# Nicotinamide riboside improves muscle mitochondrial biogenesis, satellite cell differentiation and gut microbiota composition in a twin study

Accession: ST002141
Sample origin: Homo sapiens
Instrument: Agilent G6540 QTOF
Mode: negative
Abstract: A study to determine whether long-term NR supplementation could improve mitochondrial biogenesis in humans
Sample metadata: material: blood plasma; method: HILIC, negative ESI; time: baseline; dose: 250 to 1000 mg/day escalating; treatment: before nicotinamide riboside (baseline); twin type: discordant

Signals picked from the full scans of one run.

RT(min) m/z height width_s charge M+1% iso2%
11.37 406.994 1.6e3 57 - - -
11.38 296.995 1.5e3 5 - - -
11.38 619.001 1.5e3 59 - - -
11.39 314.991 2.0e3 37 - - -
11.39 697.002 1.5e3 50 - - -
11.39 348.995 1.5e3 10 - - -
11.40 414.996 1.5e3 39 - - -
11.41 516.996 1.8e3 23 - - -
11.41 580.998 1.7e3 54 - - -
11.41 505.000 1.6e3 34 - - -
11.41 570.997 1.5e3 61 - - -
11.42 400.994 1.5e3 57 - - -
11.42 500.994 1.5e3 35 - - -
11.43 468.994 1.6e3 46 - - -
11.43 364.990 1.5e3 5 - - -
11.44 450.991 1.9e3 12 - - -
11.44 388.995 1.5e3 28 - - -
11.45 259.000 1.5e3 30 - - -
11.47 434.997 1.5e3 24 - - -
11.47 553.001 1.5e3 6 - - -
11.48 488.995 1.7e3 23 - - -
11.48 386.995 1.7e3 5 - - -
11.48 562.999 1.6e3 31 - - -
11.49 486.998 1.7e3 50 - - -
11.49 446.993 1.5e3 35 - - -
11.50 699.001 1.7e3 34 - - -
11.50 476.995 1.5e3 15 - - -
11.51 256.988 1.9e3 48 - - -
11.53 450.995 1.7e3 27 - - -
11.53 715.002 1.6e3 59 - - -
11.53 398.993 1.5e3 3 - - -
11.53 602.996 1.5e3 54 - - -
11.54 548.999 1.7e3 81 - - -
11.54 542.997 1.6e3 65 - - -
11.54 538.994 1.5e3 32 - - -
11.54 598.999 1.5e3 41 - - -
11.55 452.996 1.5e3 47 - - -
11.55 336.991 1.5e3 24 - - -
11.55 454.995 1.5e3 4 - - -
11.56 318.988 2.1e3 36 - - -
11.56 581.002 1.5e3 5 - - -
11.56 506.993 1.5e3 48 - - -
11.57 555.000 1.8e3 39 - - -
11.58 470.996 2.0e3 39 - - -
11.58 410.997 1.5e3 10 - - -
11.58 584.998 1.5e3 29 - - -
11.58 536.996 1.5e3 32 - - -
11.58 499.002 1.5e3 4 - - -
11.59 574.998 1.5e3 51 - - -
11.60 456.995 1.6e3 55 - - -
11.61 326.993 2.3e3 6 - - -
11.61 344.986 2.1e3 49 - - -
11.62 392.992 1.7e3 36 - - -
11.62 298.995 1.5e3 48 - - -
11.62 713.001 1.5e3 45 - - -
11.63 372.995 1.7e3 46 - - -
11.63 546.999 1.6e3 56 - - -
11.63 226.995 1.5e3 36 - - -
11.63 540.991 1.5e3 8 - - -
11.65 368.995 1.5e3 4 - - -
11.65 687.001 1.5e3 48 - - -
11.66 422.997 1.9e3 51 - - -
11.66 388.993 1.7e3 23 - - -
11.69 462.997 1.6e3 56 - - -
11.69 480.996 1.6e3 43 - - -
11.69 488.999 1.6e3 5 - - -
11.69 469.000 1.6e3 5 - - -
11.69 322.997 1.5e3 4 - - -
11.69 511.000 1.5e3 6 - - -
11.69 529.001 1.5e3 25 - - -
11.71 504.998 1.5e3 26 - - -
11.72 474.994 1.6e3 33 - - -
11.72 587.001 1.5e3 40 - - -
11.72 342.993 1.5e3 6 - - -
11.74 390.995 1.8e3 5 - - -
11.74 582.997 1.6e3 61 - - -
11.75 392.994 1.5e3 6 - - -
11.76 412.995 1.8e3 74 - - -
11.76 448.999 1.6e3 26 - - -
11.76 434.996 1.5e3 18 - - -
11.77 494.995 1.6e3 18 - - -
11.77 638.996 1.5e3 46 - - -
11.78 492.996 1.6e3 41 - - -
11.78 436.996 1.6e3 40 - - -
11.80 468.995 1.9e3 15 - - -
11.80 391.000 1.8e3 5 - - -
11.81 314.992 1.8e3 29 - - -
11.82 428.996 1.5e3 70 - - -
11.82 342.991 1.5e3 27 - - -
11.83 406.995 2.0e3 35 - - -
11.83 1033.992 1.5e3 82 - - -
11.83 438.995 1.5e3 46 - - -
11.85 452.995 1.9e3 24 - - -
11.85 597.001 1.5e3 17 - - -
11.86 306.997 1.7e3 18 - - -
11.86 528.996 1.5e3 7 - - -
11.88 308.998 2.2e3 94 - - -
11.88 470.995 1.8e3 28 - - -
11.88 506.998 1.7e3 17 - - -
11.88 394.989 1.6e3 40 - - -
11.88 500.994 1.5e3 37 - - -
11.88 386.990 1.5e3 4 - - -
11.89 344.987 2.1e3 16 - - -
11.89 666.993 1.5e3 7 - - -
11.89 605.000 1.5e3 28 - - -
11.90 306.994 1.6e3 20 - - -
11.90 550.998 1.6e3 40 - - -
11.90 404.995 1.5e3 38 - - -
11.92 530.998 1.6e3 37 - - -
11.93 534.997 1.6e3 64 - - -
11.93 516.997 1.6e3 33 - - -
11.93 658.999 1.5e3 21 - - -
11.94 415.001 1.5e3 5 - - -
11.95 416.997 1.9e3 77 - - -
11.95 356.998 1.8e3 7 - - -
11.95 522.993 1.7e3 8 - - -
11.95 456.996 1.7e3 7 - - -
11.95 631.000 1.5e3 72 - - -
11.95 446.997 1.5e3 8 - - -
11.96 586.999 1.5e3 36 - - -
11.97 318.988 1.9e3 13 - - -
11.98 456.991 1.6e3 9 - - -
11.99 450.991 1.8e3 14 - - -
12.00 420.993 1.5e3 12 - - -
12.01 386.988 1.5e3 4 - - -
12.02 344.988 1.6e3 14 - - -
12.03 368.989 1.7e3 32 - - -
12.04 334.994 1.5e3 6 - - -
12.05 390.997 2.0e3 19 - - -
12.05 438.993 1.6e3 16 - - -
12.06 486.990 1.5e3 5 - - -
12.11 226.994 1.8e3 21 - - -
12.11 436.992 1.7e3 11 - - -
12.11 550.998 1.6e3 31 - - -
12.12 537.000 1.7e3 38 - - -
12.12 354.993 1.5e3 6 - - -
12.14 250.992 1.5e3 7 - - -
12.15 423.000 1.5e3 26 - - -
12.15 478.997 1.5e3 10 - - -
12.16 663.000 1.5e3 24 - - -
12.17 440.996 1.9e3 81 - - -
12.17 372.991 1.5e3 9 - - -
12.17 394.987 1.5e3 14 - - -
12.18 604.994 1.5e3 9 - - -
12.19 450.995 1.7e3 18 - - -
12.19 619.001 1.5e3 34 - - -
12.21 326.988 2.3e3 4 - - -
12.21 296.997 1.6e3 51 - - -
12.21 486.997 1.5e3 17 - - -
12.23 314.990 2.0e3 17 - - -
12.23 530.997 1.5e3 33 - - -
12.23 372.996 1.5e3 7 - - -
12.24 552.996 1.6e3 53 - - -
12.26 396.993 1.6e3 36 - - -
12.29 322.993 1.6e3 35 - - -
12.31 344.989 1.5e3 10 - - -
12.32 314.992 1.7e3 6 - - -
12.34 444.992 1.6e3 29 - - -
12.35 562.998 1.5e3 9 - - -
